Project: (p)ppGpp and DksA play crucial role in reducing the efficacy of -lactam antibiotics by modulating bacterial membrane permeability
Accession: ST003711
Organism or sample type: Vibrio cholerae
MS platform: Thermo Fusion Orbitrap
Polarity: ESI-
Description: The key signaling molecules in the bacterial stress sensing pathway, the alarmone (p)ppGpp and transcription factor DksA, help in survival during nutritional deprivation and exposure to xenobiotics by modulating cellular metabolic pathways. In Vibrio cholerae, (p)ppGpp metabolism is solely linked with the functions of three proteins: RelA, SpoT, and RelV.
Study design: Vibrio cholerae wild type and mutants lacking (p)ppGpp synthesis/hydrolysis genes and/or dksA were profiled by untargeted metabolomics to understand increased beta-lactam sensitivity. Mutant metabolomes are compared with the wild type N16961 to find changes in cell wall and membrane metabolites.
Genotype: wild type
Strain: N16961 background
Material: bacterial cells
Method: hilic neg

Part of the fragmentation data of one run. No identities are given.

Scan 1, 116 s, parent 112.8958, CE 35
51.0499,18
67.7459,19
68.9954,100
75.4173,18
99.0373,21
102.3469,19

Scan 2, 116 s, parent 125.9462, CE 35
57.1906,38
68.9952,100
80.5600,40
87.8152,42
90.3042,48
114.4858,50

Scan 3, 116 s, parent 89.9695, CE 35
51.0177,97
56.9258,91
58.9373,100
63.0788,99

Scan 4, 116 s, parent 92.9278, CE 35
58.8479,35
60.8279,31
61.8601,39
62.9863,33
88.4668,31
92.9274,100

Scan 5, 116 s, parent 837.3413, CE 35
70.9457,94
72.9426,65
87.9723,74
89.9691,52
123.9489,46
125.9456,40
127.9428,28
140.9754,100
142.9724,93
144.9694,43
193.9785,44
195.9755,54
197.9727,32
301.9828,33
354.9844,34
355.9838,40
356.9820,44
357.9798,27
407.9890,41
408.9854,25
409.9861,62
410.9837,47
426.3211,27
435.4867,37
443.9898,30
460.9906,30
462.3236,37
462.9879,64
463.6546,43
463.9863,33
464.9860,32
479.9907,50
480.6563,45
481.3231,56
481.9865,37
597.4944,29

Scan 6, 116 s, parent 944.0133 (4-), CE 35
70.9457,100
72.9426,51
87.9723,59
89.9690,43
120.6659,14
123.9491,14
125.9456,26
135.2659,14
140.9752,45
142.9724,28
144.9692,18
149.9979,15
193.9780,19
195.9757,19
212.6403,14
409.9862,30
426.9885,16
427.6557,20
443.9901,20
445.3216,35
446.6525,16
462.9884,25
463.6549,28
479.9915,24
481.9876,17
497.6595,20
498.3249,37
498.9916,37
515.9904,16
551.9985,18
604.9934,18
765.3351,17
819.9906,16
836.0021,17
837.3423,29
1554.2496,14

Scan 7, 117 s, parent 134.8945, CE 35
59.0134,2
99.9254,39
134.8942,100

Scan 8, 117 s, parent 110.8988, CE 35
55.6976,22
63.3999,22
68.3052,23
93.4490,26
93.7638,20
110.8983,100

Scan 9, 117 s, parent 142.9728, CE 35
59.0134,33
70.9456,28
72.9426,100
108.8871,24

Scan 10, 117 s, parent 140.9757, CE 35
59.0135,100
61.5638,6
70.9455,18
71.2738,6
82.4462,7
114.6882,6
120.3354,6

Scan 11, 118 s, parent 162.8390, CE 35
52.8252,16
55.2620,15
56.8166,16
62.2174,15
63.1346,16
64.7761,16
65.3587,16
71.2255,16
73.9645,16
77.6356,15
78.5887,15
84.5254,17
94.3051,21
130.3830,17
144.7900,17
145.7966,17
154.3234,17
162.8383,100

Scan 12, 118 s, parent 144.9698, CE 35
55.3894,73
63.2660,69
69.4427,79
71.3799,70
74.9538,80
79.8312,72
84.9818,71
116.3938,81
132.0209,100

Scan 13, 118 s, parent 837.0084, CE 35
70.9457,82
72.9427,51
87.9722,55
89.9692,52
123.9487,50
125.9456,43
140.9754,100
142.9724,94
193.9785,45
195.9757,43
197.9725,20
301.9824,45
302.9806,20
354.9871,25
355.9850,25
356.9826,33
407.9893,40
408.9868,25
409.9862,38
427.6529,31
435.4889,23
444.6560,38
445.3212,31
446.6526,25
460.9922,31
461.9897,32
462.3228,23
462.9893,55
463.6552,36
463.9862,24
464.9856,26
479.9904,29
480.6573,24
481.3226,41
498.3239,36
498.9914,28

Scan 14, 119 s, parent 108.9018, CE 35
53.2747,16
54.3315,17
68.1785,19
70.4248,19
75.4737,17
94.4254,18
108.9017,100

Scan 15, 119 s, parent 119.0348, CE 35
59.0135,100

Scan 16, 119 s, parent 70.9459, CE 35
54.5461,92
59.9057,100

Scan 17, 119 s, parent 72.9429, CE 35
51.3012,98
54.4422,100

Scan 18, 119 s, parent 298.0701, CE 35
126.0234,74
182.9347,85
183.0115,100
234.2048,69

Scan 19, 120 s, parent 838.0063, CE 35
70.9457,92
72.9427,59
87.9723,64
89.9693,51
123.9486,42
125.9458,42
140.9755,100
142.9724,91
144.9696,22
193.9784,44
195.9756,44
197.9728,21
354.9856,37
355.9832,25
356.9820,45
407.9883,40
408.9877,40
409.9843,49
410.9836,35
426.9879,26
427.6546,20
428.3191,21
428.9843,24
435.4897,32
437.4853,24
444.6559,34
445.9862,37
462.9885,49
464.3200,20
464.9864,36
480.6579,25
481.3221,37
481.9876,47
490.4890,22
498.9887,23
499.6571,31

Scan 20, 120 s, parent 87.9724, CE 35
73.9071,86
82.7225,100

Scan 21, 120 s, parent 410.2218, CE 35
70.9458,67
72.9426,55
87.9722,64
89.9691,46
110.8987,16
123.9487,37
125.9456,61
140.9754,71
142.9724,100
144.9695,23
173.1912,14
193.9784,25
195.9756,32
197.0501,13
197.9722,19
230.8613,12
285.8629,16

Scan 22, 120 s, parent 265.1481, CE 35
67.9801,17
75.9545,13
78.1080,13
95.8861,13
96.9597,92
169.9158,12
181.9686,15
215.0322,16
229.1554,24
234.9420,13
265.1473,100

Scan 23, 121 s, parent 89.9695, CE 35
56.4607,88
59.2804,87
61.1159,90
63.9754,87
67.4879,90
77.3031,100
79.5797,83
80.1209,77
82.7654,82
86.7184,86

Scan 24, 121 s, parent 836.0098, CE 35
70.9457,74
72.9426,44
87.9723,75
89.9691,49
123.9487,37
125.9456,34
140.9754,100
142.9727,67
193.9784,60
195.9758,49
248.9791,25
301.9817,37
303.9786,22
354.9851,44
356.9831,19
407.9882,37
408.9877,53
409.9865,48
425.6571,19
426.3238,26
426.9865,31
427.6525,20
435.4886,23
436.4875,40
437.4850,24
443.9893,31
444.6555,59
445.3205,33
445.9879,19
460.9925,40
461.6575,42
461.9905,51
462.3218,29
462.9896,52
480.6554,33
498.3243,28

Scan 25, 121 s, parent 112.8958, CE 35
62.0380,10
62.9805,8
65.9544,8
68.9954,100
80.0978,11
95.9432,9
95.9889,9
112.8962,12

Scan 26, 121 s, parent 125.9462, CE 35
51.9658,55
54.3861,64
56.3293,64
57.7051,55
68.9952,100
82.5333,54
84.6845,53
113.2179,50
113.4499,61
116.1581,51

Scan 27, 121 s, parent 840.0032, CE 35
70.9457,99
72.9427,100
87.9720,58
89.9691,76
101.0694,24
123.9485,32
125.9455,23
140.9752,67
142.9725,97
144.9697,46
193.9782,25
195.9759,70
197.9731,43
266.1856,22
303.9793,25
305.9749,24
356.9825,42
357.9796,39
409.9861,57
428.3187,39
437.4833,23
438.4838,40
439.4834,22
445.9877,26
446.6529,24
446.7725,25
463.9852,26
464.3192,27
464.9865,58
465.9847,39
480.6608,22
481.9880,29
482.6528,36
483.3202,53
484.5741,23
500.3185,26

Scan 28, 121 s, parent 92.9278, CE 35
59.5894,66
92.9276,100

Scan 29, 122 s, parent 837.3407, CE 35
70.9458,92
72.9428,66
87.9722,92
89.9691,55
123.9487,60
125.9458,39
140.9755,100
142.9726,84
144.9692,29
193.9785,42
195.9756,34
354.9853,37
356.9834,34
407.9884,32
408.9870,38
409.9853,47
426.3224,41
426.9889,26
427.6533,36
434.4886,24
435.4871,26
436.4887,27
437.4861,30
445.3206,42
445.9864,41
446.6537,25
462.3239,43
462.9898,67
463.6550,32
464.9864,34
479.9897,27
480.6552,42
481.3222,74
481.9881,45
498.3249,36
498.9903,39

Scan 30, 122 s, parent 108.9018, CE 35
51.6089,13
53.7484,15
54.2895,14
54.7728,16
57.1509,18
61.6535,14
77.5880,12
81.3936,14
84.5681,16
84.7775,14
85.4232,14
108.9015,100
